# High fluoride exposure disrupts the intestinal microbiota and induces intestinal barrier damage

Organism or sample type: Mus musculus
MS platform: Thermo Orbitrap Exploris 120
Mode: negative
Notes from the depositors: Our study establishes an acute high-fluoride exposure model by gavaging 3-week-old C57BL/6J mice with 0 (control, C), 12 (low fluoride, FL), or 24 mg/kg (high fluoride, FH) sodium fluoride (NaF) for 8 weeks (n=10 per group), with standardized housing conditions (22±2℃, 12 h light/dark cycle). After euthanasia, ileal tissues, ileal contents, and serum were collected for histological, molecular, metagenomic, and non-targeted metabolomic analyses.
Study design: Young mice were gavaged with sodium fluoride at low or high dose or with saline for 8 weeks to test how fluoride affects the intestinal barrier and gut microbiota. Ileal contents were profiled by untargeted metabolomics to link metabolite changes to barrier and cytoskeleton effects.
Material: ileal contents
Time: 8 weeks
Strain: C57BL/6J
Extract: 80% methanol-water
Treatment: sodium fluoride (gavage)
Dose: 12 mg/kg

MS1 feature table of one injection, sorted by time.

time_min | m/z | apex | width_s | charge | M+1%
0.96 | 240.0484 | 4.5e5 | 2 | - | -
0.96 | 321.0745 | 4.1e5 | 2 | - | -
0.97 | 188.9487 | 4.3e5 | 3 | - | -
0.97 | 182.0454 | 4.0e5 | 2 | - | -
0.97 | 116.0350 | 4.6e5 | 4 | - | -
0.98 | 162.8387 | 6.4e5 | 1 | - | -
0.98 | 395.1311 | 4.2e5 | 2 | - | -
0.98 | 159.0295 | 3.6e5 | 5 | - | -
0.99 | 302.0653 | 6.8e5 | 2 | - | -
0.99 | 286.1038 | 8.2e5 | 4 | 1 | 14
1.00 | 248.0534 | 1.4e6 | 4 | - | -
1.00 | 424.1350 | 1.1e6 | 2 | 1 | 21
1.00 | 447.1622 | 7.5e5 | 2 | 1 | 26
1.00 | 301.0494 | 7.1e5 | 6 | - | -
1.00 | 238.0247 | 6.4e5 | 3 | - | -
1.00 | 217.1190 | 6.0e5 | 3 | - | -
1.00 | 245.0773 | 5.5e5 | 5 | - | -
1.00 | 776.1981 | 6.0e5 | 2 | 1 | 55
1.00 | 542.2133 | 5.3e5 | 1 | 1 | 27
1.00 | 399.0953 | 5.2e5 | 3 | 1 | 20
1.00 | 684.2343 | 5.0e5 | 3 | 1 | 27
1.00 | 216.0429 | 4.7e5 | 2 | - | -
1.00 | 324.9882 | 3.4e5 | 4 | - | -
1.01 | 461.0642 | 2.6e6 | 3 | 1 | 24
1.01 | 451.0355 | 1.9e6 | 3 | 1 | 22
1.01 | 254.1141 | 9.5e5 | 2 | 1 | 10
1.01 | 506.0622 | 7.1e5 | 2 | 1 | 28
1.01 | 360.1288 | 6.1e5 | 3 | - | -
1.01 | 373.1355 | 5.8e5 | 3 | 1 | 17
1.01 | 163.0397 | 5.5e5 | 2 | - | -
1.01 | 641.1302 | 3.8e5 | 3 | 1 | 32
1.01 | 323.0980 | 3.8e5 | 3 | - | -
1.01 | 325.9961 | 1.9e6 | 4 | - | -
1.01 | 314.0986 | 7.5e5 | 3 | 1 | 9
1.01 | 375.1512 | 6.4e5 | 2 | 1 | 14
1.01 | 297.9689 | 5.1e5 | 15 | - | -
1.02 | 96.9599 | 1.0e6 | 4 | - | -
1.02 | 325.1133 | 7.5e5 | 3 | 1 | 14
1.02 | 231.1345 | 6.9e5 | 2 | - | -
1.02 | 315.9675 | 4.3e5 | 5 | - | -
1.02 | 189.0400 | 1.0e6 | 3 | - | -
1.03 | 428.0430 | 1.9e6 | 6 | 1 | 15
1.03 | 203.1033 | 7.9e5 | 2 | 1 | 8
1.03 | 96.9599 | 1.2e6 | 1 | - | -
1.03 | 258.1454 | 4.3e5 | 4 | - | -
1.04 | 282.0838 | 1.7e6 | 3 | 1 | 9
1.04 | 541.1582 | 8.2e5 | 4 | - | -
1.04 | 264.0179 | 5.3e5 | 6 | - | -
1.04 | 146.9383 | 5.3e5 | 4 | - | -
1.05 | 190.9280 | 1.2e6 | 6 | - | -
1.05 | 235.9256 | 7.4e5 | 6 | - | -
1.05 | 303.0495 | 6.6e5 | 3 | - | -
1.05 | 417.0962 | 3.6e5 | 4 | - | -
1.05 | 219.0770 | 2.2e6 | 3 | 1 | 12
1.05 | 408.1402 | 1.8e6 | 2 | 1 | 20
1.05 | 495.1471 | 7.3e5 | 1 | 1 | 19
1.06 | 317.0983 | 2.4e6 | 3 | 1 | 15
1.06 | 302.0986 | 9.0e5 | 3 | 1 | 14
1.06 | 112.9854 | 7.9e5 | 45 | - | -
1.06 | 376.1349 | 7.4e5 | 3 | 1 | 15
1.06 | 75.0086 | 1.6e6 | 9 | - | -
1.06 | 411.0850 | 1.1e6 | 2 | - | -
1.06 | 491.1178 | 9.0e5 | 2 | 1 | 21
1.06 | 184.0611 | 5.8e5 | 3 | - | -
1.06 | 286.0495 | 4.6e5 | 2 | - | -
1.06 | 260.0229 | 4.5e5 | 4 | - | -
1.06 | 255.9949 | 4.2e5 | 5 | - | -
1.06 | 402.1145 | 4.2e5 | 3 | 1 | 22
1.06 | 303.0826 | 4.1e5 | 3 | - | -
1.06 | 292.1032 | 4.0e5 | 4 | - | -
1.06 | 300.1193 | 3.5e5 | 3 | - | -
1.07 | 297.0213 | 1.3e6 | 8 | 1 | 11
1.07 | 356.1086 | 1.2e6 | 3 | 1 | 12
1.07 | 115.0034 | 9.3e5 | 3 | - | -
1.07 | 459.1710 | 7.7e5 | 2 | - | -
1.07 | 514.0988 | 7.6e5 | 2 | 1 | 21
1.07 | 187.1084 | 7.4e5 | 2 | - | -
1.07 | 388.1349 | 6.2e5 | 2 | - | -
1.07 | 173.0134 | 5.5e5 | 3 | - | -
1.07 | 450.1153 | 5.0e5 | 2 | - | -
1.07 | 331.0777 | 4.2e5 | 3 | - | -
1.07 | 423.1071 | 4.1e5 | 3 | - | -
1.07 | 172.0611 | 3.6e5 | 4 | - | -
1.07 | 345.0927 | 2.3e6 | 2 | 1 | 17
1.07 | 335.0909 | 1.9e6 | 2 | 1 | 12
1.07 | 286.0245 | 1.8e6 | 3 | 1 | 9
1.07 | 358.1607 | 1.0e6 | 1 | - | -
1.07 | 393.0963 | 7.7e5 | 3 | 1 | 27
1.07 | 204.0873 | 7.5e5 | 5 | - | -
1.07 | 248.0227 | 6.1e5 | 7 | - | -
1.07 | 343.0774 | 6.0e5 | 2 | - | -
1.07 | 323.0979 | 6.0e5 | 2 | - | -
1.08 | 494.1630 | 2.0e6 | 2 | 1 | 29
1.08 | 222.0414 | 1.7e6 | 5 | 1 | 15
1.08 | 447.1627 | 1.4e6 | 2 | 1 | 22
1.08 | 414.1143 | 1.1e6 | 2 | 1 | 17
1.08 | 218.0665 | 9.1e5 | 3 | 1 | 11
1.08 | 231.1345 | 8.7e5 | 2 | - | -
1.08 | 230.0666 | 5.9e5 | 7 | - | -
1.08 | 401.1665 | 5.8e5 | 1 | - | -
1.08 | 445.1921 | 4.2e5 | 2 | 1 | 33
1.08 | 183.0329 | 4.1e5 | 5 | - | -
1.08 | 73.0293 | 4.1e5 | 2 | - | -
1.08 | 244.1297 | 3.9e5 | 3 | - | -
1.08 | 142.0506 | 2.2e6 | 3 | 1 | 8
1.08 | 312.0942 | 2.2e6 | 2 | 1 | 11
1.08 | 217.1189 | 1.4e6 | 2 | - | -
1.08 | 427.1456 | 1.0e6 | 2 | 1 | 24
1.08 | 173.0927 | 1.0e6 | 2 | - | -
1.08 | 497.1076 | 1.0e6 | 2 | 1 | 21
1.08 | 334.0762 | 1.0e6 | 2 | - | -
1.08 | 344.0976 | 8.5e5 | 2 | - | -
1.08 | 165.0223 | 7.5e5 | 5 | - | -
1.08 | 233.0120 | 7.1e5 | 5 | - | -
1.08 | 582.1965 | 6.6e5 | 2 | 1 | 37
1.08 | 489.1368 | 5.4e5 | 2 | 1 | 39
1.08 | 800.2809 | 5.2e5 | 1 | 1 | 49
1.08 | 553.1208 | 5.0e5 | 2 | - | -
1.08 | 426.0635 | 4.5e5 | 4 | - | -
1.08 | 200.0560 | 3.7e5 | 6 | - | -
1.09 | 569.1619 | 1.6e6 | 2 | 1 | 21
1.09 | 329.0852 | 1.2e6 | 3 | 1 | 11
1.09 | 186.0404 | 4.9e5 | 3 | - | -
1.09 | 384.1155 | 4.4e5 | 2 | - | -
1.09 | 466.1683 | 4.3e5 | 2 | - | -
1.09 | 364.0551 | 4.1e5 | 2 | - | -
1.09 | 310.0957 | 3.8e5 | 2 | - | -
1.09 | 88.0402 | 1.3e6 | 3 | - | -
1.09 | 356.1204 | 6.1e5 | 3 | - | -
1.09 | 261.1086 | 4.2e5 | 5 | - | -
1.09 | 412.0187 | 4.0e5 | 2 | - | -
1.09 | 310.1131 | 3.9e5 | 3 | - | -
1.09 | 491.1571 | 3.7e5 | 2 | - | -
1.09 | 315.9795 | 3.6e5 | 16 | - | -
1.09 | 374.1197 | 3.4e5 | 3 | - | -
1.10 | 190.0716 | 1.4e6 | 3 | - | -
1.10 | 361.0696 | 6.4e5 | 3 | - | -
1.10 | 339.1663 | 4.7e5 | 3 | - | -
1.11 | 382.1357 | 1.7e6 | 2 | 1 | 15
1.11 | 382.1706 | 3.5e5 | 2 | - | -
1.11 | 503.1633 | 1.6e6 | 2 | 1 | 21
1.11 | 482.0964 | 6.1e5 | 3 | 1 | 27
1.11 | 314.1086 | 4.2e5 | 2 | - | -
1.12 | 287.0894 | 1.3e6 | 2 | 1 | 11
1.12 | 259.1294 | 1.1e6 | 3 | - | -
1.12 | 245.1137 | 8.5e5 | 4 | - | -
1.12 | 328.1148 | 6.4e5 | 4 | 1 | 16
1.12 | 319.0655 | 6.0e5 | 3 | - | -
1.12 | 252.0749 | 4.2e5 | 3 | - | -
1.12 | 297.1184 | 1.8e6 | 3 | 1 | 13
1.12 | 479.1582 | 1.6e6 | 4 | 1 | 23
1.12 | 215.0324 | 1.5e6 | 5 | - | -
1.12 | 314.0735 | 5.9e5 | 2 | - | -
1.12 | 309.1185 | 5.8e5 | 6 | - | -
1.12 | 567.1859 | 5.4e5 | 2 | 1 | 38
1.12 | 372.0924 | 3.8e5 | 3 | - | -
1.12 | 481.1376 | 3.5e5 | 3 | - | -
1.12 | 292.1395 | 1.3e6 | 5 | 1 | 15
1.12 | 417.0961 | 5.1e5 | 3 | 1 | 19
1.12 | 205.0649 | 4.8e5 | 2 | - | -
1.12 | 379.1058 | 4.0e5 | 4 | - | -
1.13 | 539.1378 | 8.7e5 | 4 | 1 | 20
1.13 | 308.0804 | 4.4e5 | 4 | - | -
1.13 | 491.1926 | 2.7e6 | 3 | 1 | 25
1.13 | 576.2816 | 1.8e6 | 2 | 1 | 30
1.13 | 351.0769 | 1.1e6 | 3 | 1 | 15
1.13 | 205.0714 | 8.3e5 | 4 | - | -
1.13 | 284.0249 | 7.6e5 | 5 | - | -
1.13 | 367.0631 | 7.0e5 | 3 | - | -
1.13 | 273.1450 | 5.2e5 | 3 | - | -
1.13 | 386.1195 | 5.1e5 | 3 | - | -
1.13 | 459.1709 | 4.0e5 | 3 | - | -
1.13 | 317.0201 | 4.0e5 | 3 | - | -
1.13 | 481.1636 | 4.0e5 | 3 | - | -
1.13 | 369.1141 | 3.8e5 | 3 | - | -
1.14 | 255.9595 | 1.9e6 | 3 | 1 | 8
1.14 | 360.0979 | 8.5e5 | 5 | - | -
1.14 | 274.0218 | 5.6e5 | 5 | - | -
1.14 | 449.1412 | 5.5e5 | 3 | 1 | 20
1.14 | 445.1872 | 4.0e5 | 2 | - | -
1.14 | 671.2030 | 3.6e5 | 3 | 1 | 37
1.14 | 235.0719 | 2.2e6 | 3 | 1 | 14
1.14 | 406.1035 | 1.6e6 | 5 | - | -
1.14 | 231.0981 | 9.1e5 | 3 | - | -
1.14 | 172.8675 | 4.6e5 | 4 | - | -
1.15 | 541.1582 | 7.3e5 | 4 | 1 | 28
1.15 | 213.0261 | 6.3e5 | 3 | - | -
1.15 | 420.1977 | 4.6e5 | 3 | 1 | 24
1.15 | 191.0557 | 4.5e5 | 3 | - | -
1.15 | 392.1124 | 3.9e5 | 3 | 1 | 19
1.15 | 303.0495 | 1.5e6 | 3 | 1 | 9
1.15 | 170.8704 | 6.7e5 | 5 | - | -
1.15 | 301.0688 | 5.3e5 | 3 | - | -
1.15 | 355.1612 | 5.2e5 | 3 | 1 | 19
1.15 | 180.9999 | 5.0e5 | 3 | - | -
1.15 | 217.0294 | 4.7e5 | 5 | - | -
1.15 | 237.0910 | 4.5e5 | 3 | - | -
1.15 | 230.1141 | 4.4e5 | 3 | - | -
1.16 | 201.1240 | 1.1e6 | 3 | 1 | 12
1.16 | 279.9949 | 5.1e5 | 6 | 1 | 12
1.16 | 330.0683 | 4.4e5 | 3 | - | -
1.16 | 213.1240 | 2.1e6 | 5 | 1 | 12
1.16 | 283.0678 | 1.6e6 | 3 | 1 | 11
1.16 | 186.0768 | 7.7e5 | 3 | 1 | 12
1.16 | 197.0312 | 5.7e5 | 2 | - | -
1.16 | 884.3243 | 4.7e5 | 3 | 2 | 70
1.16 | 178.0730 | 3.7e5 | 3 | - | -
1.17 | 173.0452 | 1.4e6 | 4 | 1 | 8
1.17 | 328.0879 | 4.3e5 | 2 | - | -
1.19 | 275.0093 | 3.5e5 | 10 | - | -
1.20 | 499.1214 | 4.7e5 | 5 | 1 | 24
1.20 | 463.1446 | 3.4e5 | 4 | - | -
1.21 | 293.0540 | 9.5e5 | 4 | 1 | 11
1.21 | 509.1504 | 1.7e6 | 4 | 1 | 24
1.21 | 320.0729 | 9.7e5 | 4 | 1 | 14
1.21 | 257.0774 | 9.5e5 | 4 | 1 | 12
1.21 | 303.0827 | 7.4e5 | 4 | 1 | 15
1.21 | 803.2982 | 3.4e5 | 4 | 2 | 79
1.22 | 88.9878 | 9.8e5 | 16 | - | -
1.22 | 238.0208 | 4.9e5 | 4 | - | -
1.22 | 389.1668 | 3.8e5 | 5 | 1 | 19
1.23 | 75.0086 | 1.5e6 | 12 | - | -
1.23 | 204.0873 | 4.1e5 | 4 | - | -
1.23 | 263.0700 | 3.9e5 | 4 | - | -
1.24 | 214.0175 | 1.5e6 | 9 | - | -
1.24 | 88.9879 | 1.0e6 | 1 | - | -
1.26 | 96.9599 | 2.1e6 | 32 | - | -
1.26 | 346.1246 | 5.4e5 | 4 | 1 | 12
1.29 | 211.0720 | 5.3e5 | 5 | 1 | 14
1.31 | 243.1345 | 3.5e5 | 24 | - | -
1.31 | 295.1028 | 3.0e6 | 5 | 1 | 10
1.31 | 288.1195 | 1.6e6 | 5 | 1 | 12
1.32 | 88.9879 | 1.1e6 | 4 | - | -
1.34 | 301.0493 | 9.3e5 | 8 | - | -
1.35 | 293.0540 | 6.0e5 | 5 | - | -
1.36 | 257.0774 | 1.3e6 | 5 | - | -
1.36 | 320.0729 | 3.4e5 | 5 | 1 | 13
1.37 | 303.0827 | 6.6e5 | 6 | - | -
1.37 | 88.9879 | 1.3e6 | 7 | - | -
1.37 | 347.0975 | 3.5e5 | 7 | - | -
1.38 | 296.0991 | 1.2e6 | 6 | 1 | 12
1.44 | 372.0927 | 9.2e5 | 5 | 1 | 19
1.45 | 280.1046 | 7.4e5 | 6 | - | -
1.46 | 117.0191 | 4.3e5 | 3 | - | -
1.46 | 281.0886 | 1.3e6 | 6 | - | -
1.47 | 235.9256 | 1.5e6 | 34 | 1 | 5
1.47 | 292.1395 | 4.1e5 | 4 | 1 | 17
1.47 | 384.0927 | 7.7e5 | 8 | 1 | 21
1.48 | 270.1203 | 7.1e5 | 5 | 1 | 11
1.49 | 146.9383 | 1.4e6 | 19 | - | -
1.49 | 75.0086 | 1.4e6 | 7 | - | -
1.53 | 215.1397 | 4.0e5 | 5 | 1 | 14
1.54 | 295.0930 | 3.7e5 | 6 | - | -
1.55 | 88.9879 | 1.1e6 | 5 | - | -
1.55 | 345.0382 | 4.2e5 | 5 | 1 | 15
1.57 | 483.1247 | 8.3e5 | 9 | 1 | 23
1.59 | 96.9599 | 1.4e6 | 6 | - | -
1.59 | 199.8046 | 7.3e5 | 24 | - | -
1.60 | 162.8387 | 1.6e6 | 39 | - | -
1.61 | 242.0858 | 2.8e6 | 7 | - | -
1.62 | 75.0086 | 1.5e6 | 7 | - | -
1.62 | 387.0121 | 9.1e5 | 7 | - | -
1.62 | 331.1138 | 8.6e5 | 7 | - | -
1.62 | 367.9438 | 7.7e5 | 9 | - | -
1.62 | 329.0982 | 4.6e5 | 7 | 1 | 15
1.62 | 197.8076 | 1.5e6 | 24 | - | -
1.62 | 519.1486 | 4.8e5 | 6 | 1 | 26
1.63 | 386.0042 | 9.5e5 | 7 | - | -
1.63 | 341.0066 | 7.8e5 | 7 | - | -
1.63 | 305.0815 | 7.2e5 | 8 | 1 | 23
1.63 | 377.0101 | 3.7e5 | 6 | 1 | 23
1.63 | 405.9174 | 7.2e5 | 7 | 1 | 16
1.63 | 223.0439 | 3.7e5 | 8 | - | -
1.63 | 519.1752 | 3.4e5 | 5 | 1 | 29
1.64 | 401.9235 | 2.4e6 | 8 | 1 | 15
1.64 | 195.8105 | 1.2e6 | 24 | - | -
1.64 | 280.0596 | 6.0e5 | 7 | 1 | 13
1.65 | 375.9757 | 4.8e5 | 10 | - | -
1.65 | 191.8547 | 3.6e5 | 29 | - | -
1.66 | 88.9878 | 1.9e6 | 4 | - | -
1.66 | 365.9467 | 1.2e6 | 10 | 1 | 14
1.66 | 222.0403 | 2.9e6 | 6 | - | -
1.66 | 207.9308 | 6.2e5 | 34 | - | -
1.67 | 189.8577 | 2.1e6 | 30 | - | -
1.68 | 214.8796 | 9.6e5 | 24 | 1 | 6
1.68 | 198.9360 | 7.0e5 | 34 | - | -
1.69 | 75.0086 | 1.4e6 | 1 | - | -
1.70 | 180.8993 | 5.7e5 | 30 | - | -
1.70 | 75.0086 | 1.5e6 | 2 | - | -
1.71 | 146.9383 | 1.6e6 | 15 | - | -
1.72 | 96.9599 | 1.2e6 | 14 | - | -
1.72 | 336.8579 | 4.9e5 | 29 | - | -
1.72 | 205.8393 | 4.7e5 | 6 | - | -
1.73 | 88.9878 | 1.7e6 | 3 | - | -
1.73 | 207.8363 | 4.8e5 | 6 | - | -
1.74 | 88.9878 | 1.4e6 | 1 | - | -
1.75 | 75.0086 | 1.5e6 | 36 | - | -
1.78 | 406.1609 | 1.7e6 | 4 | 1 | 21
1.78 | 474.0721 | 1.1e6 | 8 | 1 | 26
1.78 | 232.0586 | 5.3e5 | 7 | 1 | 11
1.78 | 437.0824 | 4.9e5 | 6 | 1 | 23
1.78 | 428.0665 | 4.8e5 | 8 | - | -
1.78 | 813.1510 | 4.6e5 | 6 | 1 | 47
1.79 | 593.1455 | 1.5e6 | 6 | 1 | 33
1.79 | 308.0059 | 3.8e5 | 11 | 1 | 10
1.79 | 351.0041 | 3.8e5 | 6 | - | -
1.79 | 712.2187 | 1.7e6 | 4 | 1 | 43
1.79 | 548.1476 | 1.1e6 | 5 | 1 | 28
1.79 | 235.0719 | 7.8e5 | 6 | 1 | 12
1.79 | 215.0324 | 6.2e5 | 7 | - | -
1.80 | 289.9437 | 3.0e6 | 8 | - | -
1.80 | 419.0455 | 2.9e6 | 6 | 1 | 21
1.80 | 318.0091 | 6.2e5 | 10 | - | -
1.80 | 427.0790 | 6.1e5 | 6 | 1 | 19
1.80 | 367.1236 | 3.6e5 | 7 | - | -
1.80 | 299.9725 | 2.8e6 | 8 | 1 | 13
1.80 | 291.9408 | 1.9e6 | 7 | - | -
1.80 | 311.0046 | 7.7e5 | 10 | - | -
1.81 | 497.0619 | 4.2e5 | 8 | - | -
1.81 | 87.0086 | 1.8e6 | 63 | - | -
1.81 | 217.1189 | 1.2e6 | 4 | 1 | 11
1.81 | 205.0713 | 7.8e5 | 5 | 1 | 12
1.81 | 117.0191 | 6.4e5 | 28 | - | -
1.81 | 583.1167 | 5.4e5 | 6 | - | -
1.82 | 88.9878 | 1.9e6 | 5 | - | -
1.82 | 187.0608 | 4.1e5 | 6 | - | -
1.83 | 316.9626 | 3.8e5 | 9 | 1 | 14
1.86 | 308.9935 | 4.7e5 | 12 | - | -
1.89 | 88.9879 | 1.5e6 | 3 | - | -
1.90 | 115.0398 | 3.9e5 | 46 | - | -
1.91 | 340.1140 | 6.4e5 | 10 | - | -
1.92 | 88.9879 | 1.6e6 | 2 | - | -
1.92 | 146.9383 | 1.3e6 | 5 | - | -
1.92 | 353.1456 | 6.1e5 | 12 | 1 | 20
1.96 | 88.9878 | 1.5e6 | 3 | - | -
2.02 | 207.9308 | 4.8e5 | 74 | - | -
2.10 | 225.0876 | 2.2e6 | 9 | - | -
2.11 | 197.8894 | 3.6e5 | 50 | - | -
2.16 | 191.8547 | 3.5e5 | 66 | - | -
2.17 | 187.1084 | 1.3e6 | 6 | 1 | 9
2.20 | 146.9383 | 1.6e6 | 23 | - | -
2.21 | 189.8577 | 2.1e6 | 67 | - | -
2.27 | 219.1063 | 3.9e5 | 7 | - | -
2.29 | 336.8580 | 6.5e5 | 51 | - | -
2.32 | 88.9879 | 2.4e6 | 24 | - | -
2.33 | 216.8766 | 3.5e5 | 54 | - | -
2.34 | 214.8796 | 1.0e6 | 55 | - | -
2.37 | 180.8993 | 5.4e5 | 58 | - | -
2.38 | 198.9360 | 7.7e5 | 69 | - | -
2.41 | 117.0191 | 4.0e5 | 25 | - | -
2.43 | 146.9383 | 1.6e6 | 1 | - | -
2.44 | 88.9879 | 2.5e6 | 23 | 1 | 3
2.50 | 382.0994 | 5.1e5 | 11 | 1 | 18
2.50 | 146.9383 | 1.5e6 | 1 | - | -
2.52 | 117.0191 | 3.8e5 | 7 | 1 | 7
2.55 | 187.1084 | 1.3e6 | 6 | 1 | 9
2.61 | 117.0190 | 4.0e5 | 1 | - | -
2.65 | 227.1397 | 6.3e5 | 7 | 1 | 12
2.68 | 215.8681 | 4.2e5 | 56 | - | -
2.69 | 96.9599 | 3.7e5 | 23 | - | -
2.70 | 117.0190 | 3.9e5 | 4 | - | -
2.70 | 75.0086 | 1.5e6 | 45 | - | -
2.70 | 380.1552 | 7.6e5 | 9 | - | -
2.73 | 205.8393 | 8.1e5 | 53 | - | -
2.73 | 207.8364 | 7.6e5 | 54 | - | -
2.76 | 195.8105 | 1.7e6 | 52 | - | -
2.78 | 197.8076 | 2.2e6 | 35 | 1 | 2
2.78 | 259.1294 | 4.2e5 | 5 | 1 | 11
2.78 | 87.0086 | 1.7e6 | 33 | - | -
2.78 | 88.9879 | 1.6e6 | 2 | - | -
2.79 | 117.0191 | 4.3e5 | 7 | - | -
2.81 | 235.9256 | 1.3e6 | 75 | - | -
2.81 | 194.0455 | 6.5e5 | 6 | - | -
2.83 | 88.9879 | 1.2e6 | 4 | - | -
2.85 | 184.0612 | 5.3e5 | 5 | 1 | 9
2.85 | 461.1291 | 3.9e5 | 5 | 1 | 22
2.87 | 359.0974 | 5.5e5 | 4 | 1 | 17
2.87 | 117.0191 | 4.2e5 | 2 | - | -
2.88 | 164.8358 | 5.7e5 | 75 | - | -
2.88 | 447.1863 | 8.9e5 | 3 | 1 | 21
2.89 | 227.1033 | 1.5e6 | 3 | 1 | 10
2.89 | 206.0455 | 1.3e6 | 5 | - | -
2.89 | 880.3349 | 1.4e6 | 3 | 2 | 86
2.89 | 260.0229 | 4.4e5 | 12 | - | -
2.90 | 229.1553 | 8.3e5 | 3 | 1 | 14
2.92 | 346.1610 | 8.5e5 | 3 | 1 | 14
2.92 | 865.3298 | 5.9e5 | 2 | 2 | 82
2.92 | 296.1245 | 3.4e5 | 3 | 1 | 14
2.94 | 799.3088 | 1.1e6 | 2 | 2 | 71
2.94 | 794.2945 | 3.5e5 | 2 | 2 | 72
2.94 | 784.3035 | 5.3e5 | 2 | 2 | 78
2.95 | 341.0903 | 4.9e5 | 3 | 1 | 13
2.95 | 316.1507 | 5.3e5 | 3 | - | -
2.95 | 473.1338 | 3.9e5 | 3 | 1 | 19
2.96 | 160.8417 | 1.7e6 | 76 | - | -
2.97 | 302.1351 | 9.2e5 | 3 | 1 | 13
2.97 | 270.1203 | 5.6e5 | 3 | 1 | 9
2.97 | 598.1526 | 3.5e5 | 5 | 1 | 31
2.99 | 117.0555 | 3.5e5 | 4 | - | -
2.99 | 330.1300 | 3.4e5 | 3 | 1 | 11
